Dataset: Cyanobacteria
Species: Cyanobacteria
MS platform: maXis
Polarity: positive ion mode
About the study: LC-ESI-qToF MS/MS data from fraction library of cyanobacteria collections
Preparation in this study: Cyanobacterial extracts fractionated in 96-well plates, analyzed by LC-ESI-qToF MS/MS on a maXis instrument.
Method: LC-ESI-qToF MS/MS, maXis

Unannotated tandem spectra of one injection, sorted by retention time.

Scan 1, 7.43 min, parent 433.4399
226.9496: 100
430.3898: 43
414.7055: 28
417.1526: 27
119.0840: 26
344.8649: 26
364.9448: 26
176.8987: 25
227.1989: 24
308.0453: 24

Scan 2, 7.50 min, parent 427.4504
425.2089: 100
226.9510: 41
318.0241: 38
141.1468: 37
320.0189: 34
254.0635: 34
264.0532: 34
288.9175: 34
164.0118: 33
320.1471: 30

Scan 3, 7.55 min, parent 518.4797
271.1753: 100
516.2205: 71
515.3038: 69
480.1407: 65
346.1397: 62
495.3102: 62
244.0882: 57
486.3258: 57
504.7701: 57
221.0910: 56

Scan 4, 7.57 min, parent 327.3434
325.2113: 100
214.9153: 53
267.2704: 51
292.7021: 36
165.0916: 36
183.9622: 36
212.1319: 34
297.1274: 33
59.9808: 32
105.0321: 32

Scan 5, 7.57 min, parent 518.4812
234.1459: 100
346.7138: 88
176.9510: 85
230.1077: 78
500.4829: 78
250.1022: 75
258.1273: 75
335.0095: 72
343.2323: 72
355.1456: 70

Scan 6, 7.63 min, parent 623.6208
429.3093: 100
322.1254: 85
457.1722: 63
226.9530: 53
579.3270: 50
456.2876: 49
576.2276: 48
278.8999: 43
280.8974: 43
325.2148: 43

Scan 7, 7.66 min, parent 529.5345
527.3527: 100
398.1319: 97
520.0106: 90
526.3176: 89
254.1692: 82
241.1328: 75
226.9527: 74
307.2754: 74
159.1173: 70
172.0952: 70

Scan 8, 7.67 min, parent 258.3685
256.2601: 100
256.3038: 14
162.0320: 13
202.9900: 13
223.7400: 12
178.9783: 11
172.1655: 10

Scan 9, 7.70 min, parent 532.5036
271.7446: 100
222.1120: 95
516.2852: 92
262.9311: 90
459.0410: 90
284.1493: 88
169.0441: 87
306.1390: 87
456.3080: 85
481.2380: 84

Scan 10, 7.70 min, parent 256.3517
186.1862: 100
119.0831: 92
103.0507: 83
205.8150: 79
96.0843: 77
186.9205: 77
254.0534: 77
223.1393: 73
116.0988: 69
168.0288: 69

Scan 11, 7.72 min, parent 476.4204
444.2310: 100
446.2171: 44
445.2259: 26
454.7165: 24
273.8124: 23
470.2110: 21
473.2872: 21
285.1120: 20
165.0913: 19
467.2513: 19

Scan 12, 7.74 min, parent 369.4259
367.2369: 100
325.2063: 17
327.2274: 16
326.2100: 15
344.2238: 14
328.2363: 13
156.1395: 11
329.2246: 10
367.3140: 10
158.9669: 10

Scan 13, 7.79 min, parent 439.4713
408.2237: 100
371.1633: 79
437.3505: 73
406.2152: 73
175.1108: 59
410.2229: 58
195.1163: 54
189.1614: 50
277.1253: 49
374.2159: 48

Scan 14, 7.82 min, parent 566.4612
564.3481: 100
563.3580: 95
430.9131: 93
226.9498: 74
551.3123: 56
445.2245: 55
362.9313: 52
502.7873: 49
260.0877: 46
519.2870: 46

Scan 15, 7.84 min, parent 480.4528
448.2560: 100
478.2489: 42
450.2578: 42
420.2271: 37
449.2607: 18
477.2567: 16
412.2807: 16
477.3156: 12
421.2321: 11
135.0801: 11

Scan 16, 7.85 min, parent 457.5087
185.0892: 100
454.2927: 93
408.2454: 91
174.1352: 89
391.1439: 87
186.0461: 85
406.2376: 85
117.0596: 84
202.0817: 80
384.1390: 80

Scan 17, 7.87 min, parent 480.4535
448.2577: 100
449.2614: 28
450.2546: 28
420.2263: 22
422.2245: 11
451.2583: 11
421.2300: 10

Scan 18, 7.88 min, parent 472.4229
469.2753: 100
207.0822: 65
232.1008: 60
289.1380: 58
135.1201: 54
469.3356: 52
271.1519: 51
351.3080: 50
426.2793: 48
414.0269: 47

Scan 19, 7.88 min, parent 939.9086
480.2843: 100
482.2817: 50
481.2859: 32
448.2577: 14
483.2841: 9
450.2590: 8
449.2602: 6
484.2900: 2
451.2585: 1
482.0594: 1

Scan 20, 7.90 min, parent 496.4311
494.5635: 100
362.9202: 15
261.0673: 12
158.9673: 12
206.0187: 12
264.8814: 11
221.0732: 11
277.0891: 10
380.1987: 10
311.1709: 10

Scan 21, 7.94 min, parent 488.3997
486.2728: 100
288.9199: 17
433.0792: 15
160.9738: 15
330.7378: 13
384.1643: 13
207.0948: 13
465.6854: 12
271.2452: 12
184.0331: 12

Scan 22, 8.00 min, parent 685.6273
472.2559: 100
408.3033: 90
556.3854: 58
311.2807: 52
161.0948: 50
226.9495: 49
275.1006: 49
682.3350: 49
682.4429: 48
662.7465: 47

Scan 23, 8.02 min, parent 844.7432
472.2567: 100
752.3852: 97
226.9486: 61
826.9789: 58
163.1140: 56
696.8421: 52
784.4390: 52
793.4214: 52
148.0088: 51
500.2439: 51

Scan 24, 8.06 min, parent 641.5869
279.2206: 100
529.2663: 92
541.2959: 88
639.4042: 88
177.1264: 86
317.0651: 86
543.2699: 85
519.3199: 83
628.6592: 81
441.8941: 80

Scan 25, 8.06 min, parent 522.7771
484.1664: 100
269.1418: 93
134.1026: 87
229.1225: 87
518.4089: 87
490.2717: 82
282.1811: 80
317.9019: 80
326.3660: 78
507.7895: 78

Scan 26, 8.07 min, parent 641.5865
611.3428: 100
467.7831: 73
149.0663: 72
487.2055: 67
234.0432: 65
639.4490: 65
509.2704: 64
606.4915: 64
139.0722: 63
361.1987: 60

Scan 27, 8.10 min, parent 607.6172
457.3122: 100
277.1726: 70
604.8210: 70
605.4030: 70
212.9774: 67
270.2003: 67
604.4084: 67
592.3482: 66
605.3594: 63
278.2072: 59

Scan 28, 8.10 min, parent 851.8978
849.4761: 100
453.3278: 73
661.6658: 71
236.2033: 67
474.2475: 64
472.2426: 61
492.8787: 61
158.9629: 60
445.8933: 60
278.2171: 59

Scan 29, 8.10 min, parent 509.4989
204.1043: 100
119.0448: 82
184.0491: 82
345.0493: 79
494.8244: 76
506.2702: 76
271.9728: 69
400.2572: 69
493.6521: 69
213.1691: 67

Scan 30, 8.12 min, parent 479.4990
476.2534: 100
448.2573: 88
477.2598: 66
420.2253: 45
450.2585: 39
375.7126: 38
422.2156: 32
449.2606: 31
425.8337: 30
63.9992: 30

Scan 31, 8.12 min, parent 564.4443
562.3225: 100
561.3864: 60
544.6669: 58
331.1684: 52
412.3706: 52
428.2063: 49
286.6916: 47
406.6767: 45
235.1305: 43
430.8933: 42

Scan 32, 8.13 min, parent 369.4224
327.2293: 100
328.2307: 25
345.2433: 12
263.2430: 8
329.2230: 7
135.1208: 6
148.0477: 6
367.2902: 5
145.0990: 5
308.1606: 5

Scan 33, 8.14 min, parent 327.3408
286.3066: 100
325.1617: 67
227.8776: 57
285.2746: 57
183.7932: 56
252.1279: 51
160.8402: 50
235.2782: 46
268.2609: 46
217.0337: 44

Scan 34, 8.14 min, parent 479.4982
448.2597: 100
476.2508: 86
477.2540: 74
450.2542: 39
449.2579: 33
413.3192: 33
421.2233: 31
327.1940: 25
445.4954: 25
422.2267: 23

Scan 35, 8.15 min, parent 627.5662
327.2307: 100
345.2389: 27
328.2351: 9
424.8875: 9
625.3912: 9
343.2057: 8
625.2664: 8
624.3093: 7
133.9830: 7
356.7205: 7

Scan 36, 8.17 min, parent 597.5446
216.0761: 100
485.2143: 87
345.2461: 79
292.1013: 75
363.1382: 75
209.2281: 72
232.1175: 71
294.1421: 64
330.1521: 64
569.2505: 63

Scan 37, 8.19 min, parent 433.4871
226.9475: 100
288.9167: 91
305.1922: 76
322.1243: 72
316.9488: 55
391.2330: 55
317.1366: 53
398.0479: 52
194.1237: 49
431.7722: 47

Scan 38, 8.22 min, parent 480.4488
478.2509: 100
477.2556: 43
476.2391: 34
448.2610: 30
429.7072: 27
280.9028: 27
427.0220: 24
477.1871: 24
280.3128: 22
190.0859: 22

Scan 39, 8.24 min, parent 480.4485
478.2447: 100
413.3297: 76
477.2526: 60
453.7274: 52
450.2371: 51
477.3060: 51
382.8360: 49
478.3485: 40
450.2907: 39
349.2213: 38

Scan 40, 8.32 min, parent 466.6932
464.2388: 100
185.0687: 78
331.8573: 68
367.2947: 66
375.0154: 66
440.8080: 66
419.0413: 65
448.7236: 60
145.0657: 59
425.3501: 59

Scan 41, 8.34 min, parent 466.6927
464.2378: 100
436.2623: 67
464.1971: 61
341.2719: 50
271.1556: 46
243.8213: 45
290.1322: 45
463.2330: 44
465.1150: 44
405.6547: 43

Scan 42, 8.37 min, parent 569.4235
567.3756: 100
362.9294: 85
567.3007: 85
226.9521: 77
547.2713: 77
540.3525: 73
538.3331: 70
277.0705: 69
430.7223: 69
529.2212: 68

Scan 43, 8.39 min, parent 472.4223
470.2789: 100
436.2807: 18
200.9543: 7
437.2771: 6
222.9686: 5
401.1605: 5
201.1361: 5
314.8404: 5
444.6886: 5
145.0686: 5

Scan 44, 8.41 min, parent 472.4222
470.2807: 100
436.2850: 49
440.7031: 14
455.4451: 13
275.9784: 12
340.2027: 12
408.2113: 12
171.0201: 11
400.8393: 11
429.8429: 11

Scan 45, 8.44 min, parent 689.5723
462.2210: 100
460.2144: 67
599.1680: 63
458.2028: 61
687.4442: 60
226.9492: 53
492.8836: 47
156.8375: 39
161.1253: 39
607.3201: 39

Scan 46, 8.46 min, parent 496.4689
494.5653: 100
494.3004: 77
226.9492: 12
462.2701: 6
362.9264: 5
285.2780: 4
350.2996: 4
140.0406: 4
463.2426: 4
420.2181: 4

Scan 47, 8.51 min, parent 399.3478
357.1524: 100
346.0367: 93
243.0731: 77
288.9224: 74
300.1403: 67
364.7579: 66
271.1841: 65
357.2080: 63
191.1732: 61
219.1753: 61

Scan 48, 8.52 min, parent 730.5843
399.2118: 100
279.1470: 63
594.9270: 61
391.1713: 59
458.2100: 55
121.0965: 49
423.7045: 49
374.2207: 47
547.8331: 47
185.0789: 46

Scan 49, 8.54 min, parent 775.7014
399.2092: 100
400.2124: 23
401.2086: 13
402.3296: 7
226.9509: 6
740.4865: 6
402.2018: 5
462.1398: 5
354.1419: 5
465.8217: 5

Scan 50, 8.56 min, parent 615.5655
486.1979: 100
613.3880: 28
613.3408: 26
487.2029: 25
489.1965: 22
288.9158: 21
488.2000: 21
315.2600: 15
527.3995: 14
158.9651: 14

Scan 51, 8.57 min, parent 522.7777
270.3105: 100
343.1298: 60
280.1599: 56
457.1061: 53
476.2255: 53
415.2197: 50
490.2491: 49
519.8500: 49
237.1859: 48
475.3747: 48

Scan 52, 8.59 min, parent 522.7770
97.0685: 100
489.8082: 93
440.2467: 91
519.8406: 91
294.2024: 90
451.4819: 85
149.0636: 83
458.8306: 83
456.9527: 81
271.3199: 80

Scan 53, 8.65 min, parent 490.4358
488.1928: 100
288.9207: 83
317.2811: 59
488.8625: 57
205.0863: 56
270.3116: 55
335.6736: 51
351.1492: 49
365.1270: 49
425.9812: 49

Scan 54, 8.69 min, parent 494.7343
226.9480: 100
288.9180: 59
492.2654: 45
362.9257: 35
210.0833: 29
158.9626: 23
232.0775: 22
283.2682: 21
283.1778: 21
177.0891: 20

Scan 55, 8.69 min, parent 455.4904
199.1315: 100
400.3686: 89
433.6998: 85
348.2948: 80
400.9381: 80
145.0652: 79
285.1535: 79
199.0922: 75
393.7074: 75
267.2260: 74

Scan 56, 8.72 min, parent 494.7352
226.9472: 100
288.9108: 61
462.7301: 61
436.2517: 59
474.1949: 57
371.2700: 53
273.1091: 52
369.1336: 51
480.2153: 50
242.2716: 48

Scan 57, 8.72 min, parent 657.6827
388.8576: 100
434.2838: 92
530.2773: 90
329.2692: 86
337.2718: 86
215.1490: 84
524.8202: 84
472.2210: 82
175.9521: 80
534.1794: 78

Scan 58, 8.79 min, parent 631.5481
575.3589: 100
577.3540: 51
362.9258: 41
502.1931: 37
578.3530: 34
156.1356: 27
430.9080: 25
226.9486: 21
576.3600: 21
295.1935: 21

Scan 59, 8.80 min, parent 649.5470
647.3243: 100
458.2059: 15
430.2194: 13
647.4237: 12
460.2048: 11
371.1595: 9
408.2068: 8
163.1115: 7
249.1096: 7
301.1413: 7

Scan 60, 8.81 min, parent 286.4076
284.2900: 100
105.0649: 43
145.0988: 30
127.1483: 28
69.0820: 26
90.9950: 25
220.9376: 25
207.1717: 24
268.2249: 23
128.1060: 23
